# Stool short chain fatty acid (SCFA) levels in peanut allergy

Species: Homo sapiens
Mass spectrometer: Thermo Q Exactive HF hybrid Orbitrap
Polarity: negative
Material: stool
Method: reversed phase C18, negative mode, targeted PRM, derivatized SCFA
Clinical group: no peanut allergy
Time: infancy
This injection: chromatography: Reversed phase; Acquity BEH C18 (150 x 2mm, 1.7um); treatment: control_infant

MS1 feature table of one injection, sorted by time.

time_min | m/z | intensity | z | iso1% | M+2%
5.17 | 475.989 | 2.6e4 | - | - | -
5.17 | 361.047 | 1.5e4 | - | - | -
5.17 | 196.947 | 1.0e4 | - | - | -
5.17 | 389.892 | 9.3e3 | - | - | -
5.17 | 207.878 | 7.7e3 | - | - | -
5.17 | 364.973 | 7.2e3 | - | - | -
5.17 | 383.029 | 5.7e3 | - | - | -
5.17 | 457.013 | 5.2e3 | - | - | -
5.17 | 332.064 | 5.0e3 | - | - | -
5.18 | 359.970 | 3.0e4 | - | - | -
5.18 | 389.941 | 7.8e3 | - | - | -
5.18 | 363.004 | 6.8e3 | - | - | -
5.18 | 162.982 | 5.6e3 | - | - | -
5.18 | 191.107 | 5.5e3 | - | - | -
5.18 | 199.899 | 1.5e4 | - | - | -
5.18 | 397.973 | 1.4e4 | - | - | -
5.18 | 430.991 | 7.8e3 | - | - | -
5.18 | 259.920 | 6.9e3 | - | - | -
5.18 | 197.043 | 6.5e3 | - | - | -
5.18 | 236.912 | 6.3e3 | - | - | -
5.18 | 248.891 | 5.4e3 | - | - | -
5.18 | 462.028 | 5.3e3 | - | - | -
5.18 | 264.929 | 5.0e3 | - | - | -
5.19 | 387.944 | 9.3e3 | - | - | -
5.19 | 181.017 | 8.9e3 | - | - | -
5.19 | 207.976 | 6.3e3 | - | - | -
5.19 | 169.086 | 5.9e3 | - | - | -
5.19 | 154.928 | 5.6e3 | - | - | -
5.19 | 250.884 | 5.6e3 | - | - | -
5.19 | 290.874 | 5.2e3 | - | - | -
5.19 | 288.915 | 5.1e3 | - | - | -
5.19 | 173.937 | 5.0e3 | - | - | -
5.19 | 189.053 | 6.6e3 | - | - | -
5.19 | 418.847 | 6.3e3 | - | - | -
5.19 | 185.043 | 5.2e3 | - | - | -
5.20 | 281.855 | 6.5e3 | - | - | -
5.20 | 384.863 | 6.8e3 | - | - | -
5.20 | 161.893 | 5.5e3 | - | - | -
5.20 | 164.895 | 5.2e3 | - | - | -
5.20 | 400.910 | 7.8e3 | - | - | -
